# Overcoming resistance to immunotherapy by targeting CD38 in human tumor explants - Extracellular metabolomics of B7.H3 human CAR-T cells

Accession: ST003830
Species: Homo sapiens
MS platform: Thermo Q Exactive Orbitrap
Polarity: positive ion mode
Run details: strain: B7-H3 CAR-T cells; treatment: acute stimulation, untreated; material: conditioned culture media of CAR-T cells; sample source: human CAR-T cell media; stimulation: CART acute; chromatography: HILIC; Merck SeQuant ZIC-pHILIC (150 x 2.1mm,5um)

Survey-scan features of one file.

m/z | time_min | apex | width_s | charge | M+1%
160.056 | 2.03 | 1.9e6 | 11 | - | -
100.021 | 2.03 | 1.8e6 | 9 | - | -
176.009 | 2.03 | 1.2e6 | 10 | - | -
289.100 | 2.05 | 6.0e5 | 11 | - | -
174.058 | 2.07 | 3.0e6 | 10 | - | -
329.093 | 2.07 | 1.6e6 | 28 | - | -
339.108 | 2.07 | 1.4e6 | 11 | - | -
136.076 | 2.07 | 1.3e6 | 24 | - | -
307.165 | 2.07 | 8.1e5 | 9 | - | -
335.038 | 2.07 | 7.9e5 | 5 | - | -
231.149 | 2.07 | 7.9e5 | 24 | - | -
263.121 | 2.09 | 2.2e6 | 8 | - | -
414.301 | 2.09 | 2.0e6 | 9 | - | -
379.069 | 2.09 | 1.8e6 | 15 | - | -
343.295 | 2.09 | 6.9e5 | 10 | - | -
302.114 | 2.09 | 3.9e5 | 6 | - | -
128.053 | 2.11 | 2.8e6 | 10 | - | -
353.048 | 2.11 | 2.7e6 | 8 | 1 | 22
432.311 | 2.11 | 2.3e6 | 10 | - | -
226.180 | 2.11 | 1.9e6 | 8 | - | -
347.082 | 2.11 | 1.8e6 | 7 | - | -
665.208 | 2.11 | 1.7e6 | 9 | 1 | 40
199.097 | 2.11 | 1.5e6 | 7 | - | -
244.191 | 2.11 | 1.4e6 | 7 | - | -
617.246 | 2.11 | 1.1e6 | 6 | - | -
367.175 | 2.11 | 1.1e6 | 9 | - | -
177.102 | 2.11 | 8.3e5 | 8 | - | -
160.067 | 2.11 | 5.4e5 | 6 | - | -
77.281 | 2.11 | 3.9e5 | 6 | - | -
170.118 | 2.13 | 3.3e6 | 13 | - | -
450.322 | 2.13 | 2.4e6 | 11 | - | -
449.136 | 2.13 | 8.5e5 | 6 | - | -
295.227 | 2.13 | 7.0e5 | 8 | - | -
209.092 | 2.13 | 4.8e5 | 11 | - | -
111.081 | 2.13 | 4.0e5 | 9 | - | -
327.201 | 2.15 | 3.5e6 | 7 | - | -
135.102 | 2.15 | 2.4e6 | 6 | - | -
193.144 | 2.15 | 1.8e6 | 7 | - | -
293.113 | 2.15 | 1.6e6 | 7 | - | -
151.050 | 2.15 | 1.6e6 | 7 | - | -
